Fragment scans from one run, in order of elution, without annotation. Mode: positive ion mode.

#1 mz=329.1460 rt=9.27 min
{251.145, 100%}|{195.119, 64%}|{223.117, 29%}|{144.099, 22%}|{223.106, 21%}|{211.122, 20%}|{233.134, 20%}|{311.226, 19%}|{227.114, 19%}|{241.129, 19%}|{283.114, 19%}|{183.122, 16%}|{210.107, 14%}|{223.153, 14%}|{289.229, 14%}|{207.072, 13%}|{223.094, 12%}|{159.082, 12%}

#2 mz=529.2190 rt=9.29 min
{90.073, 100%}|{367.168, 100%}|{365.147, 94%}|{331.208, 92%}|{428.199, 84%}|{160.941, 80%}|{512.416, 78%}|{89.060, 73%}|{133.090, 67%}|{292.199, 67%}|{391.079, 67%}|{234.097, 55%}|{394.437, 55%}|{414.197, 51%}|{329.208, 49%}|{403.237, 49%}|{229.209, 43%}|{383.160, 43%}

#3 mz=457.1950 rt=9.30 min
{376.182, 100%}|{335.158, 17%}|{394.190, 8%}|{228.081, 6%}|{335.169, 5%}|{335.137, 3%}|{353.168, 3%}|{357.151, 2%}|{365.201, 2%}|{123.050, 2%}|{401.185, 2%}

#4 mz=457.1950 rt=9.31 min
{376.179, 100%}|{335.151, 21%}|{416.233, 5%}|{203.049, 5%}|{337.167, 5%}

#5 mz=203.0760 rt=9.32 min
{146.074, 100%}|{105.070, 72%}|{142.074, 69%}|{161.095, 68%}|{121.066, 66%}|{161.104, 54%}|{145.065, 50%}|{170.072, 49%}|{131.051, 38%}|{174.074, 33%}|{141.072, 32%}|{91.056, 31%}|{115.060, 31%}|{128.063, 29%}|{188.086, 29%}|{147.082, 27%}|{169.065, 27%}|{142.082, 27%}

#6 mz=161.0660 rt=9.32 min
{105.072, 100%}|{131.050, 84%}|{146.071, 52%}|{145.071, 45%}|{121.069, 45%}|{146.078, 44%}|{103.055, 30%}|{77.040, 26%}|{91.059, 24%}|{118.080, 24%}|{121.059, 24%}|{116.062, 18%}|{115.052, 17%}|{117.068, 17%}|{127.056, 16%}|{145.062, 16%}|{144.064, 14%}|{132.053, 13%}

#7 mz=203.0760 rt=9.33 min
{146.076, 100%}|{161.096, 91%}|{121.068, 83%}|{105.074, 71%}|{185.097, 71%}|{145.065, 50%}|{142.078, 47%}|{115.052, 42%}|{128.066, 36%}|{175.074, 27%}|{145.075, 24%}|{121.060, 24%}|{174.071, 24%}|{160.094, 23%}|{143.085, 23%}|{147.086, 19%}|{161.107, 19%}|{131.052, 18%}

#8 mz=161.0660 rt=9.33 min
{131.049, 100%}|{105.069, 68%}|{121.066, 59%}|{146.074, 49%}|{145.063, 38%}|{91.054, 29%}|{128.061, 29%}|{128.070, 27%}|{133.106, 22%}|{103.055, 21%}|{117.067, 17%}|{127.054, 16%}|{77.037, 16%}|{117.072, 13%}|{115.054, 11%}|{145.071, 10%}|{106.074, 9%}|{107.054, 9%}

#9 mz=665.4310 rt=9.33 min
{665.441, 100%}|{161.136, 4%}|{625.324, 3%}|{333.204, 2%}|{357.143, 2%}|{552.228, 2%}|{416.254, 2%}|{490.275, 2%}|{335.207, 1%}|{616.754, 1%}|{625.351, 1%}|{355.133, 1%}|{555.108, 1%}|{630.271, 1%}|{457.212, 1%}|{652.910, 1%}|{466.251, 1%}|{568.228, 1%}

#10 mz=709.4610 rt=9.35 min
{709.463, 100%}|{357.144, 11%}|{650.369, 4%}|{368.249, 4%}|{669.309, 4%}|{264.124, 4%}|{427.040, 4%}|{533.923, 4%}|{640.370, 4%}|{628.323, 4%}|{577.265, 3%}|{602.356, 3%}|{537.184, 3%}|{613.302, 3%}|{313.145, 3%}|{458.254, 3%}|{374.125, 3%}|{377.222, 2%}

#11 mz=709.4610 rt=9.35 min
{709.469, 100%}|{363.251, 5%}|{209.100, 5%}|{391.167, 5%}|{351.136, 3%}|{574.662, 3%}|{421.863, 3%}|{423.242, 3%}|{355.295, 2%}|{646.242, 2%}|{664.159, 2%}|{526.157, 2%}|{375.104, 2%}|{680.396, 2%}|{357.160, 2%}|{431.738, 2%}|{433.134, 2%}|{451.266, 2%}

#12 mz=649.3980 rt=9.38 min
{264.061, 100%}|{613.288, 98%}|{64.979, 65%}|{619.341, 65%}|{366.919, 62%}|{267.089, 58%}|{418.227, 56%}|{357.143, 52%}|{569.270, 50%}|{105.071, 48%}|{251.164, 48%}|{469.278, 46%}|{545.355, 44%}|{520.663, 42%}|{174.067, 40%}|{381.243, 40%}|{446.401, 40%}|{439.132, 38%}

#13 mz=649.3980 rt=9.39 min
{357.152, 100%}|{465.245, 81%}|{140.064, 64%}|{524.996, 60%}|{484.062, 53%}|{612.991, 45%}|{542.745, 43%}|{609.288, 43%}|{377.165, 42%}|{455.391, 42%}|{473.278, 42%}|{439.158, 40%}|{568.978, 40%}|{314.896, 38%}|{535.970, 38%}|{319.187, 36%}|{447.904, 36%}|{449.256, 36%}

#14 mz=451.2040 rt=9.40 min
{138.067, 100%}|{237.114, 19%}|{370.307, 19%}|{391.332, 17%}|{303.209, 17%}|{370.162, 16%}|{425.207, 14%}|{319.213, 13%}|{139.072, 12%}|{325.024, 12%}|{329.292, 11%}|{342.126, 11%}|{347.155, 11%}|{411.169, 11%}

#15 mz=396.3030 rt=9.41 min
{89.061, 100%}|{133.085, 74%}|{151.101, 19%}|{239.150, 18%}|{339.194, 17%}|{134.090, 15%}|{231.132, 14%}|{182.159, 13%}|{203.147, 11%}|{203.132, 10%}|{231.145, 10%}|{314.281, 9%}|{357.160, 9%}|{85.102, 9%}|{254.146, 9%}|{277.178, 8%}|{254.850, 7%}|{210.136, 7%}

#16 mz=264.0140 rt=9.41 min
{235.143, 100%}|{106.046, 62%}|{221.111, 62%}|{250.075, 54%}|{122.104, 48%}|{222.133, 37%}|{95.083, 36%}|{248.072, 36%}|{249.057, 36%}|{262.180, 36%}|{180.114, 33%}|{206.150, 33%}|{81.071, 28%}|{123.975, 26%}|{149.138, 26%}|{262.125, 26%}|{112.079, 24%}|{137.122, 24%}

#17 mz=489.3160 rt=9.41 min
{351.224, 100%}|{408.124, 91%}|{112.118, 87%}|{472.349, 87%}|{445.341, 77%}|{111.104, 70%}|{395.012, 68%}|{380.212, 64%}|{367.107, 57%}|{397.800, 55%}|{96.923, 53%}|{366.113, 53%}|{431.755, 53%}|{472.302, 53%}|{147.120, 51%}|{452.272, 51%}|{225.132, 49%}|{333.049, 49%}

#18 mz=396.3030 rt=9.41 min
{133.086, 100%}|{89.061, 86%}|{133.092, 39%}|{239.149, 26%}|{203.145, 20%}|{177.125, 18%}|{231.138, 18%}|{357.157, 17%}|{134.095, 13%}|{120.092, 11%}|{203.154, 10%}|{357.135, 10%}|{90.062, 10%}|{195.123, 10%}|{177.117, 8%}|{341.167, 7%}|{341.153, 6%}|{203.137, 6%}

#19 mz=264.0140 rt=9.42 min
{249.063, 100%}|{222.127, 46%}|{163.157, 37%}|{123.118, 30%}|{182.066, 28%}|{235.057, 28%}|{235.154, 28%}|{262.219, 27%}|{126.093, 24%}|{248.048, 22%}|{83.089, 21%}|{135.092, 20%}|{231.100, 19%}|{145.097, 18%}|{236.127, 16%}|{152.111, 15%}|{140.988, 14%}|{248.150, 14%}

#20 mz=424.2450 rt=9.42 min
{187.148, 100%}|{319.199, 83%}|{266.159, 77%}|{384.258, 72%}|{301.115, 62%}|{133.090, 57%}|{337.232, 57%}|{134.096, 55%}|{351.159, 55%}|{321.166, 49%}|{338.205, 47%}|{150.057, 43%}|{343.225, 43%}|{383.270, 43%}|{59.049, 42%}|{381.275, 42%}|{407.215, 42%}|{407.362, 42%}

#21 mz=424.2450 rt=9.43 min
{265.259, 100%}|{337.211, 90%}|{365.187, 71%}|{89.060, 66%}|{252.011, 66%}|{394.726, 66%}|{119.079, 63%}|{241.152, 63%}|{343.128, 61%}|{343.212, 61%}|{389.299, 61%}|{381.180, 59%}|{389.353, 56%}|{300.838, 54%}|{93.069, 51%}|{213.182, 51%}|{264.111, 51%}|{389.253, 51%}

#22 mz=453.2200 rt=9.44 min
{138.064, 100%}|{237.110, 45%}|{239.132, 34%}|{239.122, 29%}|{238.121, 18%}|{139.069, 10%}|{353.200, 7%}|{240.133, 5%}|{371.164, 5%}|{123.039, 4%}|{353.188, 3%}|{137.963, 3%}|{424.271, 2%}|{395.189, 2%}|{355.154, 2%}

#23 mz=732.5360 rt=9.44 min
{117.090, 100%}|{175.134, 79%}|{233.175, 79%}|{291.220, 18%}|{407.303, 17%}|{118.101, 13%}|{349.263, 13%}|{715.534, 12%}|{716.537, 11%}|{101.095, 10%}|{173.129, 10%}|{59.050, 10%}|{59.053, 9%}|{469.196, 9%}|{118.095, 7%}|{176.135, 6%}|{115.075, 6%}|{234.184, 6%}

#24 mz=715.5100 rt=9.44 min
{117.093, 100%}|{175.134, 70%}|{117.087, 30%}|{619.238, 18%}|{291.218, 16%}|{59.048, 14%}|{233.173, 11%}|{175.146, 10%}|{176.139, 10%}|{60.055, 9%}|{215.174, 8%}|{115.076, 8%}|{234.179, 7%}|{367.157, 7%}|{313.201, 6%}|{535.025, 6%}|{117.929, 6%}|{118.100, 6%}

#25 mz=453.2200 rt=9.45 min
{138.066, 100%}|{239.127, 32%}|{237.109, 27%}|{353.201, 8%}|{238.113, 8%}|{239.112, 5%}|{139.073, 4%}|{240.128, 3%}|{123.043, 3%}|{371.164, 2%}|{413.272, 2%}

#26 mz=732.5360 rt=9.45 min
{175.133, 100%}|{117.092, 92%}|{732.547, 26%}|{349.261, 23%}|{233.169, 19%}|{291.217, 17%}|{465.349, 11%}|{407.303, 11%}|{59.047, 9%}|{715.503, 9%}|{118.094, 8%}|{715.526, 7%}|{569.336, 7%}|{599.458, 7%}|{233.188, 7%}|{173.118, 6%}|{115.083, 4%}|{692.318, 4%}

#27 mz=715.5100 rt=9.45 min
{117.091, 100%}|{175.128, 36%}|{117.100, 35%}|{175.141, 24%}|{233.182, 15%}|{115.077, 14%}|{233.170, 11%}|{675.208, 10%}|{234.174, 9%}|{237.104, 7%}|{157.125, 6%}|{156.043, 6%}|{433.264, 6%}|{157.116, 6%}|{410.080, 5%}|{192.189, 4%}|{57.037, 4%}|{559.270, 4%}

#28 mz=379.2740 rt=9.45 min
{89.060, 100%}|{337.346, 16%}|{339.197, 15%}|{85.108, 13%}|{133.083, 12%}|{133.091, 12%}|{177.123, 10%}|{263.127, 9%}|{361.212, 9%}|{141.166, 8%}|{185.017, 8%}|{362.278, 8%}|{339.206, 8%}|{85.103, 8%}|{257.230, 8%}|{142.938, 8%}|{187.025, 7%}|{225.116, 7%}

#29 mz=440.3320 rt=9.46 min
{133.087, 100%}|{89.060, 60%}|{177.111, 25%}|{283.177, 19%}|{239.156, 6%}|{358.148, 5%}|{284.178, 3%}|{151.098, 3%}|{411.209, 2%}|{358.169, 2%}|{131.074, 2%}|{221.130, 2%}|{357.160, 2%}

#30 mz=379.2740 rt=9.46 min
{89.060, 100%}|{379.275, 26%}|{339.207, 25%}|{339.184, 23%}|{59.053, 18%}|{156.101, 17%}|{71.083, 12%}|{112.121, 12%}|{361.167, 11%}|{234.008, 10%}|{170.995, 9%}|{135.120, 9%}|{321.162, 9%}|{195.126, 7%}|{133.085, 7%}|{334.205, 7%}|{156.980, 7%}|{290.155, 7%}

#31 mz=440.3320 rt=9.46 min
{133.087, 100%}|{89.061, 86%}|{177.111, 20%}|{283.176, 17%}|{177.119, 8%}|{134.091, 6%}|{358.158, 3%}|{85.099, 3%}|{423.328, 3%}|{240.167, 3%}|{358.143, 3%}|{359.142, 3%}|{195.120, 3%}|{440.328, 3%}|{399.204, 2%}|{325.173, 2%}|{151.093, 2%}|{178.119, 2%}

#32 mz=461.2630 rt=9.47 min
{379.185, 100%}|{273.195, 97%}|{420.319, 95%}|{224.973, 87%}|{307.175, 87%}|{275.136, 80%}|{378.264, 80%}|{417.252, 80%}|{165.076, 72%}|{379.222, 69%}|{337.146, 67%}|{426.352, 67%}|{443.280, 67%}|{354.937, 64%}|{387.039, 64%}|{145.107, 62%}|{159.079, 62%}|{95.093, 54%}

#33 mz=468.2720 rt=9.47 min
{339.251, 100%}|{137.077, 95%}|{163.080, 69%}|{324.160, 66%}|{137.061, 52%}|{412.210, 51%}|{184.082, 44%}|{347.203, 43%}|{396.318, 43%}|{134.098, 41%}|{283.183, 41%}|{411.276, 41%}|{150.053, 39%}|{243.141, 39%}|{351.945, 39%}|{417.130, 39%}|{424.007, 39%}|{428.107, 39%}

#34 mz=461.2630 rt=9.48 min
{338.157, 100%}|{289.186, 83%}|{337.178, 81%}|{407.208, 79%}|{430.213, 77%}|{255.129, 62%}|{191.117, 55%}|{270.185, 55%}|{444.239, 53%}|{259.210, 49%}|{273.263, 49%}|{328.189, 47%}|{394.291, 47%}|{277.214, 45%}|{421.159, 45%}|{421.271, 45%}|{387.136, 43%}|{145.104, 42%}

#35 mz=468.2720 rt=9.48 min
{89.061, 100%}|{424.273, 100%}|{425.221, 66%}|{385.862, 62%}|{425.254, 55%}|{371.712, 54%}|{427.183, 50%}|{286.143, 45%}|{359.146, 45%}|{344.821, 37%}|{423.275, 37%}|{135.105, 34%}|{270.880, 32%}|{320.198, 32%}|{391.211, 32%}|{388.186, 29%}|{327.297, 28%}|{99.118, 26%}

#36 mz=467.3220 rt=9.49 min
{133.084, 100%}|{89.060, 59%}|{133.094, 54%}|{426.241, 31%}|{365.189, 21%}|{221.149, 17%}|{210.129, 11%}|{117.097, 10%}|{253.164, 10%}|{367.106, 10%}|{408.107, 8%}|{90.062, 8%}|{214.092, 8%}|{397.931, 8%}|{71.090, 8%}|{333.053, 8%}|{140.074, 7%}|{353.214, 7%}

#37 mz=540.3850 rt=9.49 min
{357.152, 100%}|{157.117, 45%}|{457.226, 43%}|{505.317, 43%}|{353.124, 39%}|{393.337, 37%}|{316.810, 34%}|{298.204, 32%}|{357.139, 32%}|{249.186, 30%}|{239.145, 29%}|{81.071, 27%}|{301.171, 27%}|{520.262, 27%}|{127.975, 26%}|{500.263, 26%}|{117.097, 26%}|{205.156, 25%}

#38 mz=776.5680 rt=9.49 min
{175.131, 100%}|{117.090, 56%}|{117.097, 51%}|{776.576, 50%}|{161.125, 26%}|{291.217, 24%}|{291.230, 21%}|{585.434, 16%}|{349.263, 13%}|{692.328, 12%}|{159.145, 11%}|{233.174, 11%}|{233.189, 10%}|{709.470, 10%}|{203.162, 10%}|{348.249, 9%}|{444.131, 8%}|{603.193, 8%}

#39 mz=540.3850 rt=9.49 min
{278.216, 100%}|{157.119, 83%}|{99.084, 79%}|{289.205, 77%}|{369.224, 73%}|{393.214, 69%}|{435.043, 65%}|{357.133, 64%}|{357.153, 61%}|{505.295, 60%}|{140.115, 54%}|{229.098, 52%}|{373.114, 52%}|{415.126, 52%}|{423.241, 52%}|{371.235, 50%}|{483.299, 50%}|{522.356, 50%}

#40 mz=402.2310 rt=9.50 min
{251.152, 100%}|{145.106, 62%}|{267.281, 62%}|{336.306, 53%}|{59.050, 51%}|{255.191, 49%}|{368.330, 49%}|{133.109, 43%}|{247.134, 43%}|{384.245, 42%}|{274.118, 40%}|{339.261, 40%}|{361.162, 40%}|{384.144, 40%}|{236.143, 38%}|{362.180, 38%}|{171.023, 36%}|{179.082, 36%}

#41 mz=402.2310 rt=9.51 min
{361.233, 100%}|{232.845, 54%}|{300.198, 46%}|{322.264, 42%}|{347.166, 39%}|{293.152, 38%}|{287.262, 37%}|{309.075, 36%}|{294.755, 32%}|{321.206, 32%}|{304.377, 28%}|{177.067, 26%}|{320.121, 26%}|{235.169, 24%}|{258.827, 24%}|{104.994, 23%}|{178.064, 23%}|{202.124, 22%}

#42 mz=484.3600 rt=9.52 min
{133.086, 100%}|{89.059, 67%}|{177.115, 24%}|{85.103, 11%}|{327.196, 7%}|{141.165, 7%}|{185.196, 6%}|{71.087, 6%}|{327.217, 3%}|{177.137, 3%}|{195.126, 2%}|{273.236, 2%}

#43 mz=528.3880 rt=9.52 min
{133.086, 100%}|{89.060, 42%}|{177.114, 23%}|{371.225, 11%}|{141.169, 10%}|{89.066, 9%}|{371.238, 6%}|{327.202, 6%}|{221.139, 5%}|{283.176, 4%}|{273.243, 3%}|{85.102, 3%}|{87.044, 3%}|{71.087, 3%}|{283.190, 2%}|{511.380, 2%}

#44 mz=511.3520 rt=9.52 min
{133.091, 100%}|{89.062, 73%}|{133.081, 39%}|{149.150, 14%}|{103.074, 11%}|{141.161, 10%}|{358.168, 10%}|{430.266, 8%}|{489.773, 7%}|{413.121, 7%}|{87.045, 7%}|{195.121, 6%}|{265.168, 6%}|{493.166, 6%}|{148.077, 6%}|{290.179, 6%}|{429.132, 6%}|{464.233, 6%}

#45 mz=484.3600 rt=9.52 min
{133.086, 100%}|{89.060, 86%}|{177.114, 24%}|{327.203, 11%}|{185.194, 9%}|{85.101, 7%}|{221.143, 6%}|{239.147, 6%}|{141.164, 5%}|{117.089, 5%}|{90.066, 4%}|{71.089, 4%}|{141.171, 4%}|{229.203, 3%}|{195.123, 3%}|{134.089, 3%}|{71.083, 3%}|{97.104, 3%}

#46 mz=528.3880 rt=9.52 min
{133.086, 100%}|{89.061, 46%}|{177.111, 23%}|{371.230, 18%}|{221.140, 8%}|{85.104, 6%}|{283.176, 4%}|{134.089, 3%}|{327.193, 3%}|{511.386, 2%}|{141.170, 2%}

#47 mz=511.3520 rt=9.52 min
{133.086, 100%}|{89.061, 54%}|{89.067, 25%}|{245.117, 10%}|{467.349, 10%}|{141.174, 8%}|{317.184, 7%}|{73.067, 7%}|{177.108, 7%}|{378.262, 7%}|{371.223, 7%}|{85.098, 6%}|{251.205, 6%}|{323.282, 6%}|{178.115, 6%}|{439.006, 5%}|{134.091, 5%}|{317.284, 5%}

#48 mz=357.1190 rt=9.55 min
{259.118, 100%}|{159.049, 98%}|{233.225, 76%}|{317.187, 76%}|{300.223, 71%}|{297.344, 62%}|{105.036, 52%}|{315.229, 50%}|{284.199, 43%}|{196.201, 35%}|{281.937, 35%}|{104.069, 31%}|{135.077, 29%}|{113.035, 25%}|{107.087, 24%}|{251.158, 24%}|{317.211, 24%}|{123.112, 23%}

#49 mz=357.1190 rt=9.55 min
{340.303, 100%}|{251.143, 58%}|{95.088, 53%}|{121.102, 53%}|{105.034, 45%}|{241.085, 37%}|{221.140, 36%}|{317.191, 35%}|{317.176, 34%}|{131.054, 34%}|{160.117, 33%}|{279.212, 32%}|{189.090, 30%}|{205.108, 30%}|{105.069, 29%}|{103.020, 27%}|{199.143, 24%}|{322.255, 24%}

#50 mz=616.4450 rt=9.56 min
{133.087, 100%}|{89.063, 33%}|{177.111, 27%}|{459.282, 18%}|{177.120, 15%}|{221.141, 13%}|{89.056, 12%}|{141.163, 10%}|{460.286, 8%}|{134.092, 7%}|{265.165, 7%}|{600.438, 6%}|{141.170, 6%}|{415.253, 6%}|{175.098, 5%}|{371.232, 5%}|{273.247, 4%}|{599.427, 4%}

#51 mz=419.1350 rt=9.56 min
{381.185, 100%}|{381.200, 33%}|{379.223, 15%}|{333.172, 13%}|{327.143, 11%}|{328.148, 10%}|{248.199, 8%}|{320.236, 8%}|{383.198, 8%}|{328.162, 7%}|{295.128, 7%}|{189.157, 6%}|{373.274, 6%}|{95.009, 5%}|{364.306, 5%}|{276.987, 5%}|{338.294, 5%}|{176.154, 5%}

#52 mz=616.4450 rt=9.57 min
{133.087, 100%}|{89.061, 33%}|{177.118, 19%}|{177.109, 18%}|{459.276, 14%}|{141.164, 11%}|{221.137, 9%}|{273.245, 6%}|{599.431, 6%}|{599.453, 6%}|{371.234, 6%}|{131.073, 5%}|{353.221, 4%}|{283.176, 3%}|{459.310, 3%}|{265.166, 3%}|{134.090, 3%}|{117.096, 3%}

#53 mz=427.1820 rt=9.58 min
{210.090, 100%}|{387.204, 75%}|{367.226, 56%}|{182.050, 50%}|{123.048, 45%}|{137.033, 41%}|{227.106, 40%}|{110.035, 38%}|{211.093, 37%}|{178.136, 34%}|{309.133, 32%}|{291.222, 26%}|{316.096, 24%}|{137.132, 22%}|{215.119, 22%}|{319.250, 21%}|{382.237, 21%}|{409.247, 21%}

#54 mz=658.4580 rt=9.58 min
{101.060, 100%}|{101.068, 25%}|{177.110, 17%}|{117.092, 14%}|{89.061, 8%}|{159.105, 8%}|{217.150, 8%}|{133.101, 7%}|{221.140, 7%}|{133.084, 6%}|{217.142, 6%}|{102.062, 5%}|{87.047, 5%}|{643.460, 4%}|{622.412, 4%}|{218.155, 4%}|{558.859, 3%}|{102.069, 3%}

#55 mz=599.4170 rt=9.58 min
{89.060, 100%}|{133.086, 94%}|{85.106, 13%}|{99.114, 12%}|{177.116, 12%}|{134.092, 11%}|{408.263, 11%}|{559.867, 7%}|{287.163, 6%}|{591.334, 6%}|{185.200, 6%}|{71.086, 6%}|{513.628, 5%}|{85.099, 5%}|{85.011, 5%}|{302.093, 5%}|{71.090, 4%}|{151.099, 4%}

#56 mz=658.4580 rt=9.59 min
{101.060, 100%}|{177.114, 12%}|{117.097, 11%}|{133.084, 6%}|{615.304, 6%}|{503.328, 5%}|{217.143, 5%}|{175.133, 5%}|{141.163, 5%}|{159.106, 4%}|{175.096, 4%}|{641.444, 4%}|{157.113, 4%}|{505.973, 3%}|{405.313, 3%}|{596.022, 3%}|{89.061, 3%}|{57.069, 3%}

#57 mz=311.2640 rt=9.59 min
{175.119, 100%}|{95.091, 98%}|{83.086, 95%}|{222.106, 92%}|{295.158, 76%}|{64.035, 57%}|{121.110, 57%}|{253.014, 57%}|{294.149, 53%}|{294.158, 53%}|{254.156, 51%}|{122.072, 49%}|{123.116, 49%}|{199.140, 49%}|{244.132, 49%}|{85.102, 47%}|{160.114, 47%}|{165.064, 47%}

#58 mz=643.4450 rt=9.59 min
{133.085, 100%}|{89.060, 46%}|{233.070, 19%}|{89.067, 19%}|{221.145, 16%}|{101.061, 16%}|{141.167, 12%}|{177.117, 11%}|{483.157, 11%}|{291.203, 9%}|{221.134, 9%}|{175.100, 9%}|{177.107, 9%}|{140.074, 9%}|{168.107, 9%}|{117.090, 8%}|{539.797, 8%}|{117.096, 8%}

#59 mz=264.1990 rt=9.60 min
{249.060, 100%}|{235.136, 66%}|{249.151, 66%}|{237.993, 58%}|{153.103, 38%}|{221.118, 38%}|{121.105, 35%}|{150.952, 34%}|{196.110, 31%}|{119.087, 29%}|{180.139, 28%}|{207.105, 28%}|{222.130, 27%}|{130.078, 26%}|{250.142, 26%}|{97.063, 24%}|{208.197, 24%}|{248.058, 23%}

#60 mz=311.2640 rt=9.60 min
{294.220, 100%}|{93.039, 97%}|{132.053, 97%}|{172.111, 82%}|{71.085, 74%}|{117.074, 72%}|{177.135, 72%}|{251.092, 70%}|{107.086, 67%}|{264.170, 54%}|{221.097, 53%}|{223.106, 53%}|{282.222, 49%}|{279.118, 46%}|{107.092, 44%}|{201.026, 44%}|{297.134, 44%}|{174.063, 42%}

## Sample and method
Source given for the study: cover crops
Preparation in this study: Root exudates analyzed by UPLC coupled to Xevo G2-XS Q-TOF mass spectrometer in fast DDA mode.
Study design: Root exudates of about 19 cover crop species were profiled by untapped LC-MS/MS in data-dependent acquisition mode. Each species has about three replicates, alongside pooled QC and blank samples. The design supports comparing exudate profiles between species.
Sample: material: root exudate
Data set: CoverCrop RootExudates LCMS/MS DDA
Repository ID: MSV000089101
